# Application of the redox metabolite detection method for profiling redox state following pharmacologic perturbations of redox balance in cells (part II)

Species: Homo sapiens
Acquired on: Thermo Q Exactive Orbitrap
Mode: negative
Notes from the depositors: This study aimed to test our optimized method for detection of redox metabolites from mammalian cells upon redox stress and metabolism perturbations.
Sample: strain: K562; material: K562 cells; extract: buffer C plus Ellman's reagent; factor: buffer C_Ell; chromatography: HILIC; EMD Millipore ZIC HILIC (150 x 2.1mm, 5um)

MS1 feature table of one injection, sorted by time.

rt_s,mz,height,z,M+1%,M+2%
1166,644.747,1.6e5,-,-,-
1166,363.860,1.4e5,-,-,-
1166,578.775,1.2e5,-,-,-
1166,603.772,8.7e4,-,-,-
1166,383.857,7.0e4,-,-,-
1166,636.760,6.3e4,-,-,-
1166,611.762,6.3e4,-,-,-
1167,472.809,2.1e5,-,-,-
1167,538.780,1.5e5,-,-,-
1167,660.721,9.1e4,-,-,-
1167,424.829,9.1e4,1,31,-
1167,683.272,6.9e4,-,-,-
1168,366.845,4.1e5,-,-,-
1168,432.817,3.8e5,1,10,14
1168,118.958,2.1e5,-,-,-
1168,178.934,1.8e5,-,-,-
1168,554.756,1.3e5,-,-,-
1168,594.748,8.1e4,-,-,-
1168,440.804,8.0e4,-,-,-
1168,222.924,7.1e4,-,-,-
1168,371.848,6.3e4,-,-,-
1168,282.903,5.6e4,-,-,-
1169,326.852,5.9e5,1,4,14
1169,488.783,1.7e5,-,-,-
1169,676.697,6.4e4,-,-,-
1170,382.819,4.0e5,1,3,18
1170,448.790,3.0e5,1,11,21
1170,504.757,1.9e5,-,-,-
1170,570.730,1.4e5,-,-,-
1170,586.703,1.4e5,-,-,-
1170,626.697,8.6e4,-,-,-
1170,692.671,7.7e4,-,-,-
1170,170.997,7.6e4,-,-,-
1170,216.931,6.9e4,-,-,-
1170,135.971,6.2e4,-,-,-
1172,464.764,2.8e5,1,8,29
1172,564.722,6.4e4,-,-,-
1172,522.728,5.7e4,-,-,-
1173,342.826,6.8e5,1,5,22
1173,398.793,4.2e5,1,5,30
1173,156.952,3.8e5,-,-,-
1173,200.942,3.0e5,-,-,-
1173,140.940,1.9e5,-,-,-
1173,520.731,1.7e5,-,-,-
1173,602.677,1.1e5,-,-,-
1173,184.930,7.9e4,-,-,-
1173,604.676,6.2e4,-,-,-
1174,480.738,3.5e5,1,6,37
1174,536.704,1.3e5,-,-,-
1175,74.968,4.9e5,-,-,-
1175,618.653,1.3e5,-,-,-
1175,580.696,8.9e4,-,-,-
1175,620.651,8.4e4,-,-,-
1175,298.877,7.6e4,-,-,-
1175,220.147,7.1e4,-,-,-
1175,878.505,6.2e4,-,-,-
1175,205.160,5.8e4,-,-,-
1175,238.898,5.6e4,-,-,-
1176,538.702,6.7e4,-,-,-
1177,94.981,6.4e5,-,-,-
1177,360.798,4.3e5,1,6,-
1177,320.844,3.2e5,-,-,-
1177,458.757,1.5e5,-,-,-
1177,420.801,1.1e5,-,-,-
1177,359.803,7.3e4,-,-,-
1177,179.056,6.9e4,-,-,-
1177,155.108,6.0e4,-,-,-
1178,416.764,2.6e5,-,-,-
1179,278.852,4.7e5,-,-,-
1179,634.627,2.6e5,1,15,-
1179,596.669,2.5e5,1,9,-
1179,118.964,2.4e5,-,-,-
1179,552.678,2.2e5,-,-,-
1179,116.955,2.0e5,-,-,-
1179,554.678,1.3e5,-,-,-
1179,910.453,8.0e4,-,-,-
1179,736.582,6.6e4,-,-,-
1179,152.035,6.2e4,-,-,-
1179,756.567,6.1e4,-,-,-
1181,414.767,8.3e5,-,-,-
1181,496.712,6.2e5,1,7,42
1181,80.965,1.9e5,-,-,-
1181,177.932,1.9e5,-,-,-
1181,172.917,1.7e5,-,-,-
1181,314.851,1.7e5,-,-,-
1181,232.905,1.6e5,-,-,-
1181,218.914,1.5e5,-,-,-
1181,236.849,1.4e5,-,-,-
1181,322.842,1.1e5,-,-,-
1181,734.583,1.1e5,-,-,-
1181,98.949,9.2e4,-,-,-
1181,256.870,8.7e4,-,-,-
1181,272.838,7.9e4,-,-,-
1181,418.763,7.5e4,-,-,-
1181,396.798,7.4e4,-,-,-
1181,301.828,6.7e4,-,-,-
1181,280.850,6.5e4,-,-,-
1181,694.591,6.0e4,-,-,-
1182,298.862,4.4e5,-,-,-
1182,236.851,9.2e4,-,-,-
